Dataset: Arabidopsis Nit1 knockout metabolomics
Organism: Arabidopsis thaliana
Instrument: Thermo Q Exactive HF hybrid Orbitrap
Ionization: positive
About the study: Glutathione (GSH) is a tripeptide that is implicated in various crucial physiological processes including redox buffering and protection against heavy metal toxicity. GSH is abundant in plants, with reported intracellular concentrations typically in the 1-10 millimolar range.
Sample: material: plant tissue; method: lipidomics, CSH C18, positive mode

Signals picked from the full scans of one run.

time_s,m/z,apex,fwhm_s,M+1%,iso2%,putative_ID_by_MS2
461,773.6212,6.9e6,4,55,17,
461,850.6310,6.7e6,4,54,15,C47H90NNaO8P+
464,648.6088,5.6e7,3,52,13,
464,149.0235,3.2e7,3,-,-,C8H5O3+
469,149.0235,3.7e7,8,9,-,C8H5O3+
469,301.1413,8.7e6,6,-,-,
469,784.5497,5.2e6,4,49,13,C43H79NO9P+
472,856.7040,2.3e7,4,60,19,
472,668.6563,8.5e6,4,49,12,
472,861.6592,7.7e6,5,55,18,
476,149.0235,3.4e7,5,9,-,C8H5O3+
476,906.2613,3.3e8,4,89,80,
479,301.1414,8.0e6,8,17,-,
482,149.0236,3.1e7,5,-,-,C8H5O3+
483,536.5774,1.7e7,4,43,9,
484,642.6042,1.8e8,3,44,10,DG 36:0; C39H76O5 [M+NH4]+
484,607.5667,1.2e8,3,43,9,C39H75O4+
484,814.6722,5.4e7,3,59,18,
484,647.5593,5.1e7,3,41,10,
484,341.3054,1.7e7,3,22,2,C21H41O3+
484,818.6880,8.5e6,3,57,16,C50H92NO7+
484,625.5775,7.4e6,3,47,12,C39H77O5+
490,301.1414,7.1e6,6,18,-,
492,694.6720,9.1e6,4,51,14,
496,149.0235,3.4e7,10,9,-,C8H5O3+
497,832.7038,5.6e7,4,59,18,Sitoindoside I; C51H90O7 [M+NH4]+
497,397.3833,2.4e7,4,32,5,
497,856.6801,1.3e7,3,57,12,PE 44:2; C49H94NO8P [M+H]+
498,537.4449,7.2e7,5,38,8,
498,536.4381,4.7e7,5,-,-,
498,837.6589,9.0e6,6,53,-,
500,716.6718,6.4e8,4,55,15,
500,681.6344,6.3e7,3,55,15,
500,698.6613,2.5e7,4,49,16,
500,581.4360,9.3e6,5,40,10,C41H57O2+
500,179.1644,6.5e6,4,14,-,
500,535.4306,6.0e6,5,-,-,
500,721.6261,4.1e7,3,57,16,
505,980.2801,2.7e8,4,94,89,
509,864.6336,6.7e7,3,65,24,
509,149.0235,4.0e7,7,-,-,C8H5O3+
509,886.6152,1.3e7,3,62,25,
511,812.6564,2.2e7,4,63,19,
511,890.7245,1.4e7,4,61,21,
511,817.6117,6.5e6,3,52,15,
511,795.6298,5.8e6,4,59,16,
511,895.6798,5.1e6,4,64,24,
513,149.0235,3.3e7,3,-,-,C8H5O3+
516,149.0235,3.4e7,7,10,-,C8H5O3+
522,768.6665,3.1e7,4,58,17,
522,149.0235,3.6e7,2,8,-,C8H5O3+
524,149.0235,4.5e7,3,8,1,C8H5O3+
525,654.6557,7.3e6,4,51,14,C45H84NO+
528,149.0235,3.5e7,7,-,-,C8H5O3+
531,1054.2989,2.6e8,3,103,100,
534,149.0235,3.5e7,3,-,-,C8H5O3+
536,892.7401,5.1e7,3,62,20,TG 54:8; C57H94O6 [M+NH4]+
536,897.6952,1.3e7,4,63,21,C57H94O6 [M+Na]+
540,149.0235,4.5e7,8,9,-,C8H5O3+
540,301.1414,1.3e7,10,18,2,
546,149.0235,4.0e7,6,-,-,C8H5O3+
549,784.7343,3.0e8,4,60,18,
549,749.6966,2.3e7,4,57,20,
549,789.6887,1.8e7,3,60,18,
549,766.7234,9.8e6,4,60,19,
552,149.0235,3.7e7,7,9,-,C8H5O3+
553,301.1413,9.2e6,6,18,2,
556,125.6991,5.6e6,4,-,-,
556,1128.3177,2.2e8,4,109,-,
556,125.4772,8.4e6,4,12,-,
556,125.3660,7.5e6,4,26,-,
556,125.5881,8.4e6,2,16,-,
557,771.6054,1.6e7,3,57,17,
558,766.6507,2.6e8,4,59,17,
558,749.6239,8.8e6,3,57,16,
560,894.7557,3.8e7,4,63,23,
560,149.0235,3.4e7,3,-,-,C8H5O3+
560,899.7111,9.5e6,5,68,20,
560,868.7401,9.0e6,4,56,20,TG 52:6; C55H94O6 [M+NH4]+
563,149.0236,4.5e7,4,9,-,C8H5O3+
569,149.0236,4.3e7,7,8,-,C8H5O3+
569,301.1414,1.4e7,44,16,-,
573,722.7187,1.2e7,3,48,15,C50H92NO+
582,149.0235,4.0e7,12,8,-,C8H5O3+
582,870.7560,2.2e7,3,60,19,
582,875.7112,7.2e6,4,65,20,
583,896.7715,2.8e7,4,62,23,TG 54:6; C57H98O6 [M+NH4]+
583,901.7267,9.5e6,5,62,21,C57H98O6 [M+Na]+
587,149.0236,4.4e7,3,-,-,C8H5O3+
588,927.7427,5.2e6,3,77,23,C59H100NaO6+
588,922.7873,1.2e7,3,62,22,TG 56:7; C59H100O6 [M+NH4]+
591,852.7970,1.5e7,4,67,21,
594,690.6197,7.4e6,4,52,13,
595,395.3677,5.2e6,4,29,4,
596,409.3834,1.2e7,3,31,6,C30H49+
596,704.6352,8.3e6,3,53,14,C48H82NO2+
596,709.5906,6.9e6,3,57,14,
599,149.0235,3.3e7,2,9,-,C8H5O3+
603,149.0235,3.9e7,6,9,-,C8H5O3+
604,872.7713,1.7e7,4,58,19,
604,877.7266,7.1e6,4,59,17,
605,898.7870,1.5e7,6,64,21,TG 54:5; C57H100O6 [M+NH4]+
605,903.7423,5.7e6,5,64,20,C57H100O6 [M+Na]+
607,678.6195,8.7e6,4,49,13,
607,383.3677,6.7e6,4,31,5,C28H47+
607,423.3990,6.2e6,3,34,6,C31H51+
609,924.8026,4.6e7,3,65,23,TG 56:6; C59H102O6 [M+NH4]+
609,929.7579,1.4e7,4,65,19,C59H102NaO6+
612,149.0235,3.7e7,6,9,-,C8H5O3+
613,754.7293,6.2e6,4,54,18,DG 44:0; C47H92O5 [M+NH4]+
619,692.6354,7.2e7,4,50,12,C47H82NO2+
619,397.3833,5.3e7,4,32,4,
619,697.5905,2.2e7,5,52,13,
619,840.7604,6.2e6,4,66,24,
620,395.3677,5.5e6,4,32,-,
620,149.0235,3.8e7,6,-,-,C8H5O3+
621,409.3834,1.7e7,4,34,4,C30H49+
621,706.6509,7.0e6,4,53,-,C48H84NO2+
623,711.6064,6.0e6,4,52,13,
623,149.0236,4.1e7,5,9,-,C8H5O3+
625,874.7871,8.3e6,4,60,19,
629,931.7735,1.2e7,5,61,21,C59H104O6 [M+Na]+
630,926.8184,4.3e7,5,62,22,TG 56:5; C59H104O6 [M+NH4]+
630,900.8027,1.7e7,6,59,18,
632,383.3677,6.1e6,4,30,5,C28H47+
632,423.3990,5.4e6,3,37,6,C31H51+
633,952.8343,5.8e6,5,71,25,TG 58:6; C61H106O6 [M+NH4]+
636,149.0235,4.2e7,3,9,-,C8H5O3+
638,149.0235,4.3e7,4,9,-,C8H5O3+
639,782.7609,6.1e6,3,51,17,C49H100NO5+
640,842.7763,7.4e6,3,73,21,
643,397.3833,7.8e7,3,31,5,
643,694.6510,6.3e7,3,51,14,C47H80O2 [M+NH4]+
643,699.6061,1.7e7,4,54,14,
643,545.5089,1.0e7,3,46,9,
649,902.8181,1.7e7,4,61,21,TG 54:3; C57H104O6 [M+NH4]+
649,907.7735,5.8e6,4,55,19,C57H104O6 [M+Na]+
650,928.8338,2.1e7,6,68,23,TG 56:4; C59H106O6 [M+NH4]+
650,933.7893,6.8e6,7,63,23,C59H106NaO6+
651,149.0235,4.0e7,3,-,-,C8H5O3+
653,954.8497,1.4e7,4,71,25,TG 58:5; C61H108O6 [M+NH4]+
653,959.8050,5.3e6,4,69,26,C61H108NaO6+
656,149.0235,5.4e7,7,8,-,C8H5O3+
656,869.8341,2.7e7,3,60,18,
656,874.7893,7.9e6,4,63,20,
663,818.7763,7.0e6,5,68,-,
663,545.5090,7.3e6,5,-,-,
664,149.0235,3.8e7,2,-,-,C8H5O3+
666,149.0235,4.3e7,3,9,-,C8H5O3+
668,149.0235,4.3e7,2,-,-,C8H5O3+
668,545.5089,9.5e6,4,42,9,
669,904.8341,7.5e6,6,72,22,TG 54:2; C57H106O6 [M+NH4]+
669,948.8543,5.5e6,4,78,28,
670,930.8497,1.7e7,6,67,21,
672,956.8654,1.7e7,4,68,23,TG 58:4; C61H110O6 [M+NH4]+
672,149.0235,4.3e7,7,9,-,C8H5O3+
677,367.3364,1.1e7,4,28,3,
679,149.0235,4.1e7,3,9,-,C8H5O3+
681,149.0236,4.5e7,6,-,-,C8H5O3+
682,898.8388,5.6e6,3,72,23,
685,149.0235,5.3e7,7,9,-,C8H5O3+
685,301.1414,1.4e7,25,17,-,
690,976.8857,1.8e7,4,77,29,
690,958.8809,8.6e6,4,65,24,TG 58:3; C61H112O6 [M+NH4]+
693,149.0235,4.9e7,4,-,-,C8H5O3+
697,149.0235,5.7e7,4,8,-,C8H5O3+
700,729.6526,2.2e7,6,57,15,
700,1076.0154,1.7e7,4,71,31,
700,369.3519,1.3e9,4,30,4,C27H45+
700,724.6978,3.9e8,4,55,15,CE 22:1; C49H86O2 [M+NH4]+
700,161.1325,6.4e6,4,13,-,C12H17+
700,243.2109,6.1e6,4,25,-,C18H27+
702,149.0235,3.3e7,2,-,-,C8H5O3+
703,149.0235,4.1e7,2,-,-,C8H5O3+
706,149.0236,5.7e7,2,-,-,C8H5O3+
706,978.9020,3.0e7,3,79,31,
706,983.8573,5.6e6,3,78,28,
710,149.0236,6.3e7,4,9,-,C8H5O3+
711,301.1414,1.3e7,12,16,-,
714,149.0235,6.5e7,7,9,-,C8H5O3+
714,1044.9487,1.2e7,2,79,34,
718,954.9013,1.9e7,3,74,28,
721,1046.9646,1.2e7,2,78,31,
721,1054.7988,5.1e6,2,139,-,
723,149.0236,5.5e7,5,-,-,C8H5O3+
725,149.0236,6.5e7,5,-,-,C8H5O3+
725,1128.8180,1.2e7,2,149,-,
725,942.9017,7.7e6,2,73,28,
725,982.9333,5.7e6,3,77,-,
726,1165.8275,1.0e7,2,155,-,
727,1022.9647,1.0e7,2,72,29,
727,150.0269,5.5e6,6,-,-,
730,149.0236,7.1e7,2,9,-,C8H5O3+
731,970.9329,6.3e6,2,72,26,
740,158.0272,1.5e7,134,7,-,
742,369.3520,8.5e7,2,28,4,C27H45+
742,1045.0062,2.4e7,2,79,32,
742,1027.9795,5.7e6,2,73,27,
743,149.0236,6.8e7,6,11,-,C8H5O3+
743,366.2644,1.0e7,43,-,-,C21H36NO4+
743,478.3898,5.3e6,42,-,-,C29H52NO4+
748,205.0863,2.0e7,59,-,-,C12H13O3+
748,150.0269,6.3e6,3,-,-,
752,150.0269,7.2e6,9,-,-,
755,279.1595,1.2e8,58,18,2,
755,149.0236,7.7e7,4,-,-,C8H5O3+
755,391.2849,2.0e7,51,26,4,
760,130.1592,5.3e7,60,8,-,C8H20N+
761,301.1415,1.8e7,6,18,2,
761,228.1053,7.5e6,22,10,-,C11H18NO2S+
762,226.9519,7.8e6,2,3,-,
763,186.0585,4.2e7,3,7,4,
